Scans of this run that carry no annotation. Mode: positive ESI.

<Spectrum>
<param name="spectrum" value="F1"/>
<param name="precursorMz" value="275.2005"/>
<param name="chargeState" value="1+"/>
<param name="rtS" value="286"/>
<peak_mz>55.055 67.055 69.070 79.055 81.070 83.086 91.055 93.070 95.086 105.070 107.086 109.101 117.070 119.086 121.101 131.086 133.101 135.117 137.096 145.101 147.117 149.096 159.116 161.132 163.112 173.132 257.190 275.200</peak_mz>
<y>18 24 22 30 42 17 50 33 32 88 34 16 13 90 29 24 100 15 11 29 63 17 27 23 11 15 13 84</y>
</Spectrum>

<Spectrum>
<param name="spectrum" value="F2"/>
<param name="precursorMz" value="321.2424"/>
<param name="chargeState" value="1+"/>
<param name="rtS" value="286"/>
<peak_mz>67.055 69.070 81.070 93.070 95.086 105.070 107.086 109.102 111.081 119.085 121.101 123.080 123.117 125.096 133.101 135.080 135.117 137.096 149.096 149.132 151.112 153.091 159.117 161.132 163.148 285.221 303.232 321.242</peak_mz>
<y>8 14 34 16 27 8 21 24 14 10 21 8 42 9 14 63 15 15 11 19 100 12 8 14 14 15 10 91</y>
</Spectrum>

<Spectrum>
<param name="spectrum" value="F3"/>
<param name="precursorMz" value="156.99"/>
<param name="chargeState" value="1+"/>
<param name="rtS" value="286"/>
<peak_mz>53.940 72.938 74.938 78.997 92.948 97.008 102.092 106.992 110.071 115.964 125.003 126.955 130.008 133.975</peak_mz>
<y>2 2 32 16 10 27 2 90 2 100 93 3 2 14</y>
</Spectrum>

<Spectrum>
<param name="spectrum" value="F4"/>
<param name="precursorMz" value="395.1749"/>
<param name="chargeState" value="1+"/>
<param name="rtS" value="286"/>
<peak_mz>57.071 63.970 63.974 85.065 98.097 182.154 311.117 312.119</peak_mz>
<y>3 9 3 3 100 15 49 4</y>
</Spectrum>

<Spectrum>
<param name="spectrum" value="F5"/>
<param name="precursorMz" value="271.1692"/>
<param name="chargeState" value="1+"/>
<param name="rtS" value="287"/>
<peak_mz>81.070 93.070 95.086 105.070 107.086 109.065 113.964 119.086 131.085 135.080 143.085 145.101 149.096 155.085 157.101 159.080 169.101 171.117 173.096 180.093 183.117 185.132 195.117 211.148 213.127 253.158 265.122 271.168</peak_mz>
<y>34 48 33 36 50 86 41 29 29 61 38 37 24 24 29 36 40 90 23 24 25 23 91 48 100 29 24 45</y>
</Spectrum>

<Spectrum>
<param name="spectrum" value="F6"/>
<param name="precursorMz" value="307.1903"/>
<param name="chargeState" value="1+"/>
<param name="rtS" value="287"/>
<peak_mz>55.055 57.034 67.055 79.055 81.070 83.050 91.055 93.070 95.086 105.070 107.049 107.086 109.065 109.101 111.044 117.070 119.086 121.065 121.101 131.085 133.101 135.081 147.080 159.081 159.116 161.096 233.153 279.120</peak_mz>
<y>20 78 28 21 39 62 27 31 34 18 36 26 28 21 100 11 31 18 17 21 20 18 10 22 10 11 23 19</y>
</Spectrum>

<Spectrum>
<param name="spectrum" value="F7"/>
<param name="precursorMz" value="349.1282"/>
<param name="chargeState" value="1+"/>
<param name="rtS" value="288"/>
<peak_mz>69.070 81.070 212.176 247.096 259.060 262.120 263.091 263.125 273.076 275.091 278.115 289.107 290.114 291.086 291.120 293.138 301.071 306.109 307.113 316.093 319.081 320.084 321.133 322.136 331.156 334.104 335.109 349.128</peak_mz>
<y>6 7 6 21 8 100 22 14 7 5 31 19 28 40 6 13 12 76 10 5 80 6 96 9 6 58 9 41</y>
</Spectrum>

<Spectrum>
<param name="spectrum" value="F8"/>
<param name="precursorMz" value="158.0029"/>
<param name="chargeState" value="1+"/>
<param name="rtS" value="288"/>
<peak_mz>55.935 72.938 74.938 76.934 78.998 88.969 90.948 92.949 97.008 102.092 106.992 107.951 115.964 117.960 125.003 128.951 130.008 133.975 135.945 135.970 146.961 153.956</peak_mz>
<y>13 2 9 5 19 2 3 2 29 4 100 2 23 15 90 17 2 3 8 3 4 2</y>
</Spectrum>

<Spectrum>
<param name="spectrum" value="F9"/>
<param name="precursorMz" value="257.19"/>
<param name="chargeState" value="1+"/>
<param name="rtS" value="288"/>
<peak_mz>67.055 69.070 81.070 95.086 105.070 107.086 109.102 117.070 119.086 121.101 129.070 131.086 133.101 135.080 143.086 145.101 157.101 159.117 169.101 171.117 173.133 183.117 187.111 197.132 199.148 234.952 239.179 257.190</peak_mz>
<y>8 8 13 18 8 8 11 13 13 24 10 32 10 8 16 100 32 43 17 28 26 18 7 17 16 8 22 41</y>
</Spectrum>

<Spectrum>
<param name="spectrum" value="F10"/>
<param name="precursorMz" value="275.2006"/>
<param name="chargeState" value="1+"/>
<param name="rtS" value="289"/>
<peak_mz>55.055 67.055 69.070 79.055 81.070 83.086 91.055 93.070 95.086 105.070 106.073 107.086 109.101 117.070 119.086 120.089 121.101 131.086 133.101 134.104 135.117 145.101 147.117 148.120 159.117 161.132 173.132 275.200</peak_mz>
<y>20 27 19 21 37 14 50 31 26 84 12 28 15 11 75 13 20 23 100 21 10 24 51 12 19 19 15 45</y>
</Spectrum>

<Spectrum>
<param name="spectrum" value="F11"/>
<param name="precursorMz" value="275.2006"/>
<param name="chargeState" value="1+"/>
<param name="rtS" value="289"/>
<peak_mz>55.055 67.055 69.070 79.055 81.070 83.086 91.055 93.070 95.086 105.070 107.086 109.102 117.070 119.086 121.101 131.086 133.101 135.117 137.096 145.101 147.117 149.096 157.101 159.117 161.132 173.132 257.190 275.200</peak_mz>
<y>17 19 20 19 30 14 45 23 24 72 20 11 8 64 13 20 100 9 7 22 55 7 7 19 16 13 9 61</y>
</Spectrum>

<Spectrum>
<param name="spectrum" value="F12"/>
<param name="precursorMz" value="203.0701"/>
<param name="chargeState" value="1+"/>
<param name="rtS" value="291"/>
<peak_mz>55.019 69.034 84.960 91.055 105.070 107.049 117.070 119.086 120.089 129.070 132.057 133.066 133.101 147.080 148.084 162.973 175.075 203.070</peak_mz>
<y>1 1 2 5 1 1 1 18 1 2 6 1 1 18 1 1 7 100</y>
</Spectrum>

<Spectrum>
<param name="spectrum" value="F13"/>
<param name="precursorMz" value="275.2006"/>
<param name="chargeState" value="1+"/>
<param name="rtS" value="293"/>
<peak_mz>55.055 67.055 69.070 79.055 81.070 83.086 91.055 93.070 95.086 105.070 107.086 109.101 117.070 119.086 121.101 131.085 133.101 135.081 135.117 145.101 147.117 149.096 159.117 161.132 173.133 191.144 257.190 275.200</peak_mz>
<y>17 25 27 18 35 11 47 26 30 84 26 13 12 90 17 24 100 9 9 25 68 10 25 17 12 9 11 81</y>
</Spectrum>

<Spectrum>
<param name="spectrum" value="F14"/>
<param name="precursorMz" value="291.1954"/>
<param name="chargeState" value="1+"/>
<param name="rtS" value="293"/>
<peak_mz>55.055 67.055 69.070 79.055 81.070 93.070 95.050 95.086 97.102 105.070 107.049 107.086 109.065 109.101 119.086 121.065 123.081 131.085 133.102 135.081 145.101 147.081 159.117 161.096 163.112 223.133 273.185 291.194</peak_mz>
<y>30 38 34 25 59 41 100 45 22 34 40 44 33 23 51 21 28 35 24 28 38 34 22 27 52 21 33 45</y>
</Spectrum>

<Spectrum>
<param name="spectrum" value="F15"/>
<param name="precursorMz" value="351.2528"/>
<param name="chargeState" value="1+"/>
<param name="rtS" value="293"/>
<peak_mz>67.055 69.070 79.055 81.070 83.086 91.055 93.070 95.086 105.070 107.086 109.101 119.086 121.101 131.086 133.101 135.117 145.101 147.117 149.132 159.117 161.132 171.117 173.132 175.148 185.132 199.148 241.195 259.206</peak_mz>
<y>46 20 43 63 16 34 93 51 54 74 25 58 62 25 72 75 38 80 40 38 56 24 19 26 21 16 30 100</y>
</Spectrum>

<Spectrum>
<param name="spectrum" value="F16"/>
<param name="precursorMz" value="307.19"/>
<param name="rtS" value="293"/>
<peak_mz>67.055 69.070 79.055 81.070 83.086 91.054 93.070 95.086 96.089 97.101 105.070 107.049 107.086 109.028 109.065 109.101 111.081 119.086 121.101 122.105 133.101 135.080 145.101 161.096 176.151 177.163 178.167 270.229</peak_mz>
<y>28 40 28 100 21 22 48 65 25 32 28 28 63 30 38 30 31 35 49 31 29 43 21 23 23 27 46 21</y>
</Spectrum>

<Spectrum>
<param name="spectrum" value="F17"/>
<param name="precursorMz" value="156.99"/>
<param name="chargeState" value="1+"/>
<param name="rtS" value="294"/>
<peak_mz>74.938 78.998 92.948 97.008 106.992 110.071 115.964 125.003 130.008 133.975</peak_mz>
<y>30 14 10 25 78 2 100 80 2 18</y>
</Spectrum>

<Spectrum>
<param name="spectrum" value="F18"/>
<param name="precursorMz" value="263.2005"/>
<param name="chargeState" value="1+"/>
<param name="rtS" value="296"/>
<peak_mz>55.055 67.055 69.071 79.055 81.034 81.071 83.086 91.055 93.070 95.086 105.070 107.086 109.065 109.102 119.086 121.102 122.105 133.102 135.117 145.101 147.117 149.133 161.133 171.117 177.128 202.896 220.907 263.203</peak_mz>
<y>12 19 17 57 6 33 14 8 100 28 13 81 6 12 17 71 4 20 48 6 13 13 9 5 30 7 6 10</y>
</Spectrum>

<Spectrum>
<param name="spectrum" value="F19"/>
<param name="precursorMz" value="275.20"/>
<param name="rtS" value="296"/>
<peak_mz>55.055 67.055 69.071 79.055 81.071 83.086 91.055 93.071 95.050 95.086 105.070 107.086 109.065 109.102 119.086 121.102 123.117 131.086 133.102 135.081 135.118 145.102 147.117 149.096 159.117 161.133 173.133 275.201</peak_mz>
<y>20 34 25 25 40 9 52 47 9 40 89 29 9 23 83 25 11 35 100 10 19 29 74 9 25 24 23 92</y>
</Spectrum>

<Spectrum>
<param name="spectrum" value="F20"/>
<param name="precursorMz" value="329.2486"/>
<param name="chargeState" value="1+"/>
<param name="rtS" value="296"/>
<peak_mz>69.071 81.070 93.070 95.086 107.086 109.102 119.086 121.102 123.081 123.117 133.102 135.118 137.097 140.082 145.102 147.117 149.133 151.112 159.117 161.133 165.128 173.133 185.133 187.149 189.165 254.249 311.237 329.248</peak_mz>
<y>12 30 29 42 40 52 77 37 100 11 51 26 21 27 13 30 12 50 27 14 25 22 26 22 25 20 30 45</y>
</Spectrum>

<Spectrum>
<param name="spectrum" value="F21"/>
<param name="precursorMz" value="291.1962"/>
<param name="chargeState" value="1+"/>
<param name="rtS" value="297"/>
<peak_mz>57.034 67.055 69.070 71.086 79.055 81.070 91.055 93.070 95.049 95.086 99.081 105.070 107.049 107.086 109.065 117.070 119.086 131.085 133.101 135.081 149.096 151.111 161.096 175.111 177.091 193.122 245.189 291.195</peak_mz>
<y>27 20 15 100 19 43 16 29 22 26 81 23 23 26 24 15 21 21 14 27 24 24 15 20 15 35 16 95</y>
</Spectrum>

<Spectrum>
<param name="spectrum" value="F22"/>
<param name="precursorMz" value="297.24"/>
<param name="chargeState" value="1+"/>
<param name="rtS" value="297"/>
<peak_mz>55.018 55.055 57.071 67.055 69.070 71.050 79.055 81.070 83.086 85.065 93.070 95.086 97.065 97.102 107.086 109.101 111.081 119.086 121.101 123.117 125.096 133.101 135.116 139.112 147.117 149.132 153.127 279.231</peak_mz>
<y>9 33 11 64 64 11 24 100 32 16 36 77 16 61 38 45 13 13 33 18 31 15 33 15 11 11 10 9</y>
</Spectrum>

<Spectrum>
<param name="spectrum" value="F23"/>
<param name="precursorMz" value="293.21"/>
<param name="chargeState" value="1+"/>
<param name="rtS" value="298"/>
<peak_mz>55.055 57.071 67.055 71.086 79.055 81.071 83.086 85.065 93.070 95.050 95.086 97.102 105.070 107.086 109.065 109.102 119.086 121.102 125.097 133.102 145.101 147.117 149.097 151.112 163.112 177.128 275.202 293.211</peak_mz>
<y>11 14 13 9 8 18 11 8 11 25 13 9 7 16 10 9 7 8 9 11 7 8 20 100 9 8 16 9</y>
</Spectrum>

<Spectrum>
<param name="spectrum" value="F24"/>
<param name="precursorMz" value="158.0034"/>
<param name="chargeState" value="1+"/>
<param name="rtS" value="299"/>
<peak_mz>55.935 72.938 74.938 76.934 78.998 88.969 90.949 92.949 94.944 97.008 102.092 106.993 115.965 117.960 125.003 128.951 130.008 133.975 135.946 135.971 146.962 148.019 153.956 158.003</peak_mz>
<y>11 2 10 6 18 2 3 3 2 30 4 97 30 20 100 14 2 5 8 3 4 2 3 2</y>
</Spectrum>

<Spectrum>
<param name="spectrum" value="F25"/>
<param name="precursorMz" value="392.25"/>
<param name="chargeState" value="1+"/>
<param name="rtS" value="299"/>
<peak_mz>57.071 71.086 149.024 150.027 321.167 392.250</peak_mz>
<y>11 16 100 11 7 27</y>
</Spectrum>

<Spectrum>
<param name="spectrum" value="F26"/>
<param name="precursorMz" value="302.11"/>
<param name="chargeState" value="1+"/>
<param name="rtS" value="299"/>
<peak_mz>240.079 243.065 255.066 257.082 258.085 268.074 269.081 270.087 271.061 272.065 285.077 286.084 287.088 288.090 302.112</peak_mz>
<y>4 2 4 24 7 5 7 2 37 9 12 100 33 2 14</y>
</Spectrum>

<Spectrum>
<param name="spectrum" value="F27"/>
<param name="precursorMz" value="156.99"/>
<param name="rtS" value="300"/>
<peak_mz>74.938 78.998 92.949 97.008 102.092 106.993 115.965 125.003 133.975</peak_mz>
<y>32 13 9 23 2 71 100 72 17</y>
</Spectrum>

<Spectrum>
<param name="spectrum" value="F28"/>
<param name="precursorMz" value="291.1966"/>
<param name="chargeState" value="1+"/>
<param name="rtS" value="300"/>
<peak_mz>55.055 57.034 67.055 69.071 79.055 81.071 91.055 93.071 95.086 105.071 107.049 107.086 109.065 109.102 119.086 121.065 121.101 131.086 133.102 135.081 145.102 147.081 149.096 161.097 175.112 245.190 273.185 291.195</peak_mz>
<y>8 11 14 26 16 100 10 19 29 14 6 18 24 10 17 4 10 12 13 29 9 10 14 9 8 7 8 8</y>
</Spectrum>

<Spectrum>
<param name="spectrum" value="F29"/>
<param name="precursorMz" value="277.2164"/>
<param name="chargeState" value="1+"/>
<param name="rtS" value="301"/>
<peak_mz>55.019 55.055 67.055 69.070 79.055 81.070 83.086 91.055 93.070 95.086 97.102 99.081 105.070 107.086 109.101 111.081 119.086 121.101 133.101 135.117 145.101 147.117 149.132 161.133 163.148 185.133 235.169 277.216</peak_mz>
<y>11 28 45 23 52 57 22 27 100 45 11 10 25 66 25 20 29 56 35 56 12 22 31 14 11 9 12 41</y>
</Spectrum>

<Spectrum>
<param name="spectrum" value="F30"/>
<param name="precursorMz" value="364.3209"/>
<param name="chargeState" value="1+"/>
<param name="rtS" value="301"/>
<peak_mz>57.071 86.061 88.076 91.055 92.058 102.092 118.086 212.237 242.248 254.248 256.263 257.267 272.258 273.262 364.321</peak_mz>
<y>2 2 8 100 4 5 5 2 13 4 53 4 34 3 25</y>
</Spectrum>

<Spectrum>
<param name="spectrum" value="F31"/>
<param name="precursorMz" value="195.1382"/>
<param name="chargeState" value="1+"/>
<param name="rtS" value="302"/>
<peak_mz>55.055 67.055 69.071 79.055 81.034 81.070 83.050 83.086 91.055 93.070 95.086 97.065 107.086 117.070 118.925 121.065 121.101 131.086 133.101 135.044 135.117 140.082 149.132 159.117 166.995 177.127 185.006 195.138</peak_mz>
<y>12 56 18 40 48 100 25 15 29 74 48 20 30 19 15 19 17 22 34 14 59 17 28 30 46 25 32 26</y>
</Spectrum>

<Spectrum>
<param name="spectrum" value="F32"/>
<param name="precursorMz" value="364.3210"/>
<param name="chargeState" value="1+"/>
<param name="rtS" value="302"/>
<peak_mz>57.070 86.060 88.076 91.055 92.058 102.092 118.086 242.247 243.251 254.247 256.263 257.267 272.258 273.262 364.321</peak_mz>
<y>3 2 8 100 12 4 5 11 4 3 41 15 25 10 17</y>
</Spectrum>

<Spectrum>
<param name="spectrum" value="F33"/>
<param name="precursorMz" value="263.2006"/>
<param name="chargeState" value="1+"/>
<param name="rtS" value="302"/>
<peak_mz>55.055 67.055 69.070 79.055 81.070 83.049 83.086 91.055 93.070 95.086 97.102 105.070 107.086 109.102 119.086 121.101 131.086 133.101 135.117 140.082 147.117 149.132 161.132 174.900 192.911 202.895 220.906 263.202</peak_mz>
<y>17 23 25 54 35 5 16 11 100 34 5 16 70 16 21 70 4 22 67 18 19 22 12 10 5 4 12 15</y>
</Spectrum>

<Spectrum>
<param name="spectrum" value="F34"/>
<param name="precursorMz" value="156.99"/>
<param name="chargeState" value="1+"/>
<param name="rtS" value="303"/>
<peak_mz>74.938 78.998 92.948 97.008 106.992 115.964 125.003 133.975</peak_mz>
<y>31 12 10 21 64 100 68 17</y>
</Spectrum>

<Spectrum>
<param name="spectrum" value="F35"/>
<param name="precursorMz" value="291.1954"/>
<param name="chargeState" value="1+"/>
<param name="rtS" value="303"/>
<peak_mz>55.018 55.055 67.055 69.070 79.055 81.070 83.086 91.054 93.070 95.050 95.086 97.101 105.070 107.049 107.086 109.101 117.070 119.086 121.101 125.096 131.085 133.102 135.081 145.101 147.080 149.096 273.185 291.195</peak_mz>
<y>3 8 6 5 8 11 4 5 9 4 6 7 4 6 8 4 4 10 6 2 5 3 6 7 7 4 5 100</y>
</Spectrum>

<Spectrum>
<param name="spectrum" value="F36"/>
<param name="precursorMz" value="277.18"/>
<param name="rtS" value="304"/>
<peak_mz>55.018 55.055 67.055 69.071 79.055 81.070 83.086 91.055 93.070 95.050 95.086 105.070 107.086 109.065 109.101 111.044 111.081 119.086 121.101 131.086 133.101 135.117 137.060 138.063 147.117 149.132 161.096 161.132</peak_mz>
<y>5 10 17 11 20 30 9 8 39 6 19 8 26 8 11 11 8 9 20 5 11 21 100 5 10 10 5 5</y>
</Spectrum>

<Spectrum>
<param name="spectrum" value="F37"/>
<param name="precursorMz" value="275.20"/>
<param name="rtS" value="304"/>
<peak_mz>55.055 67.055 69.070 79.055 81.070 83.086 91.055 93.070 95.086 105.070 107.086 109.101 117.070 119.086 121.101 131.086 133.101 135.117 145.101 147.117 157.101 159.117 161.133 163.111 173.132 183.117 239.180 275.200</peak_mz>
<y>27 32 27 27 36 24 70 36 33 100 36 19 13 98 26 24 99 32 37 83 13 27 34 7 8 7 6 74</y>
</Spectrum>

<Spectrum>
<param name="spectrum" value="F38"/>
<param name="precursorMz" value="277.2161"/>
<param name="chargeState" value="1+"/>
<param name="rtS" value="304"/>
<peak_mz>55.018 55.055 67.055 69.070 79.055 81.070 83.086 91.055 93.070 95.086 105.070 107.086 109.065 109.101 111.044 111.081 119.086 121.101 133.101 135.117 137.060 138.063 147.117 149.132 161.096 161.132 175.111 277.216</peak_mz>
<y>4 7 14 9 14 25 8 7 25 19 5 18 8 9 13 6 8 14 7 13 100 5 6 8 6 5 4 7</y>
</Spectrum>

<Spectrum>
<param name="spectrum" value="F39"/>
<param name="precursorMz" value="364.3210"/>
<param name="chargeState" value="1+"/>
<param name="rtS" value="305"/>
<peak_mz>57.071 66.021 70.066 81.070 86.061 88.076 91.055 92.058 102.092 118.086 242.248 254.248 256.263 257.267 272.258 364.321</peak_mz>
<y>3 2 2 2 2 8 100 3 4 5 12 4 47 4 30 23</y>
</Spectrum>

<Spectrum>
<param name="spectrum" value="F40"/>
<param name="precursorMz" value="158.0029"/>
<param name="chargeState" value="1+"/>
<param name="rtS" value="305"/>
<peak_mz>55.935 74.938 76.933 78.997 90.948 92.948 97.008 102.092 106.992 115.964 117.960 125.003 128.951 130.008 133.975 135.945 135.970 146.961 148.019 153.956</peak_mz>
<y>12 13 7 19 2 3 31 5 99 34 22 100 13 2 6 6 4 4 2 2</y>
</Spectrum>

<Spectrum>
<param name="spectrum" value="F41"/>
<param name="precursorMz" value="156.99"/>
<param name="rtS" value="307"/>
<peak_mz>74.938 78.998 92.949 97.008 106.992 110.071 115.964 125.003 133.975</peak_mz>
<y>30 11 9 19 62 2 100 65 17</y>
</Spectrum>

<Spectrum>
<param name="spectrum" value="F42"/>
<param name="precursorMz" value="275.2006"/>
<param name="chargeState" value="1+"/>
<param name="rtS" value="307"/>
<peak_mz>55.055 67.055 69.071 79.055 81.070 83.050 83.086 91.055 93.070 95.086 105.070 107.086 109.065 109.101 119.086 121.065 121.101 123.081 131.086 133.101 135.081 145.101 147.117 149.096 159.117 173.133 257.190 275.200</peak_mz>
<y>20 20 22 18 37 26 15 27 32 32 46 29 24 17 40 24 21 16 33 52 16 33 51 15 28 16 20 100</y>
</Spectrum>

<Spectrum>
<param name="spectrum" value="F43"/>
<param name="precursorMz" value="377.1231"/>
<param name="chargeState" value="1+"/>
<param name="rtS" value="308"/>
<peak_mz>287.055 301.070 313.070 315.050 317.066 319.081 329.065 330.070 331.081 333.097 344.089 347.076 348.079 362.099 377.123</peak_mz>
<y>3 5 5 14 3 11 20 3 7 5 6 100 11 3 65</y>
</Spectrum>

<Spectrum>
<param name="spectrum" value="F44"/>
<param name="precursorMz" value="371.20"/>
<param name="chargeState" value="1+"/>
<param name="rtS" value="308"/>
<peak_mz>67.055 69.070 71.086 89.060 126.128 198.149 221.114 268.263 269.266 276.232 294.243 330.218 331.158 335.219 336.224 349.169</peak_mz>
<y>2 3 2 3 3 3 11 100 6 6 15 2 3 30 3 7</y>
</Spectrum>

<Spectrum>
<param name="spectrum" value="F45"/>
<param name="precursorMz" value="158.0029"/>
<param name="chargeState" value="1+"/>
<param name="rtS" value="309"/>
<peak_mz>55.935 74.938 76.934 78.998 90.948 92.948 97.008 102.092 106.992 107.951 115.964 117.960 125.003 128.951 130.008 133.975 135.945 135.970 146.961 153.956 158.003</peak_mz>
<y>11 12 7 17 2 4 29 4 93 2 34 20 100 14 2 6 7 4 4 2 2</y>
</Spectrum>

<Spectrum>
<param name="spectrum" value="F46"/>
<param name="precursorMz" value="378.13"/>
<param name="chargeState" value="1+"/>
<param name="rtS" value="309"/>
<peak_mz>219.135 287.055 301.070 302.076 303.084 313.071 314.074 315.050 316.053 317.065 319.081 320.083 329.065 330.070 331.081 332.085 333.096 334.102 344.088 347.076 348.079 349.081 362.098 378.126</peak_mz>
<y>2 4 6 3 2 6 2 14 4 3 10 4 20 6 7 2 6 2 6 100 36 3 3 23</y>
</Spectrum>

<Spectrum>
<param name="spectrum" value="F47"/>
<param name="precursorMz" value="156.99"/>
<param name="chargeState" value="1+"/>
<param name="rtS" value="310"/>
<peak_mz>74.938 78.998 92.948 97.008 106.992 110.071 115.964 125.003 133.975 142.078</peak_mz>
<y>31 11 9 20 60 2 100 62 16 2</y>
</Spectrum>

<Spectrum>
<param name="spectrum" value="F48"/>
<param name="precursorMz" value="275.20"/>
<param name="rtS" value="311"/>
<peak_mz>55.055 67.055 69.070 79.055 81.070 83.086 91.055 93.070 95.086 105.070 107.086 109.101 117.070 119.086 121.064 121.101 131.086 133.101 134.105 135.117 145.101 147.117 149.096 159.117 161.132 173.133 257.190 275.200</peak_mz>
<y>23 24 21 19 32 16 39 25 26 75 27 15 10 65 6 19 20 100 8 14 30 72 9 23 19 12 10 75</y>
</Spectrum>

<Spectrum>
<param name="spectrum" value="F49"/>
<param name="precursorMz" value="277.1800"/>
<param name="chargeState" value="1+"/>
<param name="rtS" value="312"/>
<peak_mz>55.055 67.055 69.070 79.055 81.070 83.086 91.055 93.070 95.086 105.070 107.086 109.065 109.101 111.044 119.086 121.101 125.060 133.101 135.117 137.060 138.063 147.117 149.132 151.075 161.096 161.132 163.112 175.112</peak_mz>
<y>5 8 6 11 19 4 3 19 12 4 15 6 5 12 5 14 3 6 14 100 4 6 6 3 4 3 3 4</y>
</Spectrum>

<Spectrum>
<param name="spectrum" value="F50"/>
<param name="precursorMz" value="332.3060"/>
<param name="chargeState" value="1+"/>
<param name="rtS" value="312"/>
<peak_mz>60.056 69.070 81.070 84.081 95.086 128.118 129.122 137.132 196.181 197.184 264.243 332.306</peak_mz>
<y>100 47 34 2 8 96 3 4 69 4 15 34</y>
</Spectrum>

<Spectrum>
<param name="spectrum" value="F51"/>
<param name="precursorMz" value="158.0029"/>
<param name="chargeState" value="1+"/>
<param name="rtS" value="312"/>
<peak_mz>55.935 74.938 76.934 78.998 92.948 94.944 97.008 102.092 106.992 107.951 115.964 116.961 117.960 125.003 128.951 130.008 133.975 135.945 135.970 146.961 153.956</peak_mz>
<y>10 14 8 19 4 3 30 4 94 2 38 2 24 100 13 2 6 6 5 3 2</y>
</Spectrum>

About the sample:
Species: Euphorbiaceae
Instrument: Q-Exactive Plus
Preparation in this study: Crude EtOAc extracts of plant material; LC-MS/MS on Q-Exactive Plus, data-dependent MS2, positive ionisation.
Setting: New Caledonia
Method: Q-Exactive Plus, ddMS2, positive mode
Material: plant crude extract
Extract: ethyl acetate
Study: New Caledonian Euphorbiaceae part2
